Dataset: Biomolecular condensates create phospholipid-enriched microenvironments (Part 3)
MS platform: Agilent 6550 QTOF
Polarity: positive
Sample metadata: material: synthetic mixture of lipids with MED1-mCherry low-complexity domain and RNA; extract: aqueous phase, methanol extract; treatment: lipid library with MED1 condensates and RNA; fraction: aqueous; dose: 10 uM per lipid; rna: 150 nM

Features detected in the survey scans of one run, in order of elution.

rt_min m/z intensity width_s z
9.22 296.205 6.1e3 18 -
9.22 274.200 4.4e3 5 -
9.22 359.289 4.3e3 8 -
9.22 340.220 4.2e3 6 -
9.23 138.091 3.4e4 63 -
9.23 411.286 1.8e4 92 -
9.23 262.180 1.7e4 19 -
9.23 371.289 1.6e4 68 -
9.23 315.228 1.4e4 24 -
9.23 922.010 1.2e4 72 -
9.23 721.006 1.1e4 14 2
9.23 372.996 9.8e3 14 -
9.23 715.490 8.7e3 35 1
9.23 348.186 7.3e3 41 -
9.23 385.337 6.9e3 43 -
9.23 413.370 5.4e3 28 -
9.23 747.479 5.4e3 13 -
9.23 483.414 5.2e3 24 -
9.23 204.120 4.4e3 6 -
9.23 100.075 3.8e3 13 -
9.23 298.277 3.8e3 9 -
9.25 159.076 3.4e4 12 -
9.25 283.203 3.4e4 36 1
9.25 547.519 3.4e4 13 1
9.25 461.359 2.7e4 65 1
9.25 261.145 2.1e4 11 -
9.25 355.294 1.5e4 32 -
9.25 385.305 1.4e4 65 -
9.25 339.229 9.6e3 50 -
9.25 397.344 9.0e3 48 -
9.25 262.105 8.0e3 10 -
9.25 722.510 7.1e3 44 -
9.25 415.316 7.1e3 41 -
9.25 443.347 6.3e3 33 -
9.25 178.072 6.2e3 5 -
9.25 300.241 5.6e3 11 -
9.25 245.181 5.1e3 6 -
9.25 449.337 5.1e3 29 -
9.25 720.011 4.9e3 13 -
9.25 316.248 4.8e3 6 -
9.25 214.145 4.7e3 15 -
9.25 309.279 4.5e3 26 -
9.25 387.321 4.4e3 11 -
9.25 123.098 4.1e3 6 -
9.27 531.489 3.4e4 11 1
9.27 545.504 2.3e4 11 1
9.27 371.000 2.1e4 16 -
9.27 371.255 2.1e4 66 -
9.27 343.225 1.8e4 58 -
9.27 533.503 1.6e4 10 1
9.27 343.257 1.5e4 58 -
9.27 401.301 9.3e3 43 -
9.27 332.109 7.3e3 9 -
9.27 233.190 6.4e3 43 -
9.27 247.131 4.7e3 6 -
9.27 376.212 4.5e3 4 -
9.27 214.185 4.2e3 5 -
9.27 317.208 4.1e3 13 -
9.28 473.265 4.1e4 97 -
9.28 106.050 4.0e4 8 -
9.28 413.337 1.1e4 33 -
9.30 367.094 4.3e4 10 -
9.30 370.246 3.9e4 54 -
9.30 446.260 1.6e4 7 -
9.32 384.122 3.8e4 6 -
9.32 342.015 1.2e4 52 -
9.32 399.322 1.2e4 11 -
9.33 517.473 4.1e4 11 1
9.33 412.281 3.8e4 46 1
9.33 379.183 1.7e4 12 -
9.35 503.457 4.7e4 11 1
9.35 354.012 2.8e4 7 -
9.35 505.472 2.4e4 8 -
9.38 458.159 2.6e4 7 -
9.41 588.296 4.7e4 8 -
9.41 655.124 3.2e4 16 -
9.41 568.372 2.9e4 5 -
9.60 130.050 1.9e4 20 -
9.61 370.367 2.6e4 8 -
9.63 349.018 1.7e4 12 -
9.65 360.362 3.8e4 10 -
9.65 323.135 2.6e4 46 -
9.65 270.315 2.4e4 9 -
9.66 312.326 2.5e4 11 -
9.66 209.119 1.9e4 40 -
9.68 317.056 1.5e4 9 -
9.70 412.281 4.4e4 44 -
9.70 342.336 3.5e4 9 -
9.70 138.091 3.0e4 39 -
9.70 226.152 2.8e4 44 -
9.70 260.166 1.7e4 37 -
9.70 213.185 1.5e4 29 -
9.70 242.284 1.4e4 6 -
9.71 298.347 3.6e4 10 -
9.71 306.130 3.1e4 15 -
9.71 351.155 2.9e4 7 -
9.71 369.309 1.3e4 7 -
9.71 327.263 1.3e4 8 -
9.71 252.240 1.2e4 6 -
9.73 473.265 3.7e4 44 -
